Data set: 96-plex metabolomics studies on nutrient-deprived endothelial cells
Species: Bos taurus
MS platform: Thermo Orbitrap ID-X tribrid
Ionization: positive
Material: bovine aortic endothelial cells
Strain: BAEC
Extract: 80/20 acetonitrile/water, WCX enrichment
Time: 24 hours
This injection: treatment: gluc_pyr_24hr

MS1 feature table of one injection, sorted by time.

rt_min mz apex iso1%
27.79 191.233 3.6e5 -
27.79 190.201 3.5e5 -
27.79 191.713 2.3e5 -
27.79 184.674 2.1e5 -
27.79 184.671 1.7e5 -
27.79 188.218 1.4e5 -
27.81 192.728 1.3e5 -
27.82 188.719 5.8e5 -
27.82 190.728 5.8e5 -
27.82 188.217 3.4e5 -
27.82 192.220 2.0e5 -
27.82 185.172 1.3e5 -
27.82 192.741 1.3e5 -
27.82 192.737 1.3e5 -
27.82 185.699 3.7e5 -
27.82 192.238 2.3e5 -
27.82 190.731 2.3e5 -
27.82 192.217 1.2e5 -
27.84 187.208 7.1e5 -
27.84 187.209 4.4e5 -
27.84 184.689 3.7e5 -
27.84 185.196 3.0e5 -
27.84 184.678 1.8e5 -
27.84 185.175 1.4e5 -
27.85 189.722 8.0e5 -
27.85 186.707 5.8e5 -
27.85 191.228 5.2e5 -
27.85 191.231 4.4e5 -
27.85 186.708 2.3e5 -
27.85 190.229 2.0e5 -
27.85 191.714 1.6e5 -
27.87 189.219 1.0e6 31
27.87 189.220 8.2e5 40
27.87 190.727 7.2e5 -
27.87 191.224 5.6e5 -
27.87 189.221 4.7e5 -
27.87 191.232 3.9e5 -
27.87 190.729 3.5e5 -
27.87 189.222 3.4e5 -
27.88 192.238 1.3e5 -
27.89 192.237 2.4e5 -
27.89 191.735 2.3e5 -
27.89 185.197 2.3e5 -
27.89 185.700 2.2e5 -
27.89 191.736 1.9e5 -
27.90 191.222 6.2e5 -
27.90 189.723 5.8e5 -
27.90 186.203 3.9e5 -
27.90 191.225 3.4e5 -
27.90 191.230 3.2e5 -
27.90 191.232 2.6e5 -
27.90 184.694 1.3e5 -
27.90 191.710 1.3e5 -
27.92 184.692 2.2e5 -
27.93 191.229 3.3e5 -
27.93 190.229 2.5e5 -
27.93 191.233 1.5e5 -
27.93 191.737 1.1e5 -
27.95 188.216 1.4e5 -
27.95 189.223 1.3e5 -
28.00 188.718 2.4e5 -
28.00 191.226 2.4e5 -
28.00 191.231 2.3e5 -
28.00 195.216 1.7e5 -
28.02 190.731 1.8e5 -
28.07 191.231 1.3e5 -
28.08 191.229 2.4e5 -
28.11 191.227 1.2e5 -
28.13 185.047 3.6e5 -
28.13 186.706 1.3e5 -
28.14 187.711 1.3e5 -
28.18 186.043 4.7e5 -
28.18 188.717 1.4e5 -
28.34 186.043 3.8e5 -
28.64 185.046 2.1e5 -
28.74 186.043 2.0e5 -
28.93 189.680 3.6e5 16
28.94 189.177 3.2e5 -
29.01 189.177 2.6e5 -
29.05 201.238 1.7e5 8
29.08 200.232 2.2e5 6
29.08 200.734 2.8e5 6
29.08 201.238 1.7e5 10
29.14 200.735 2.5e5 -
29.14 200.232 1.5e5 -
29.19 201.238 1.5e5 20
29.22 211.668 1.7e5 -
29.24 200.735 2.1e5 -
29.34 200.232 1.4e5 -
29.42 200.735 1.5e5 10
29.49 200.232 1.1e5 -
29.56 194.253 1.9e5 11
29.56 192.242 1.3e5 -
29.56 193.750 1.2e5 -
29.56 192.248 1.7e5 -
29.58 193.255 2.6e5 -
29.58 194.757 2.2e5 42
29.58 200.735 1.7e5 15
29.60 193.248 2.7e5 -
29.60 193.255 2.3e5 -
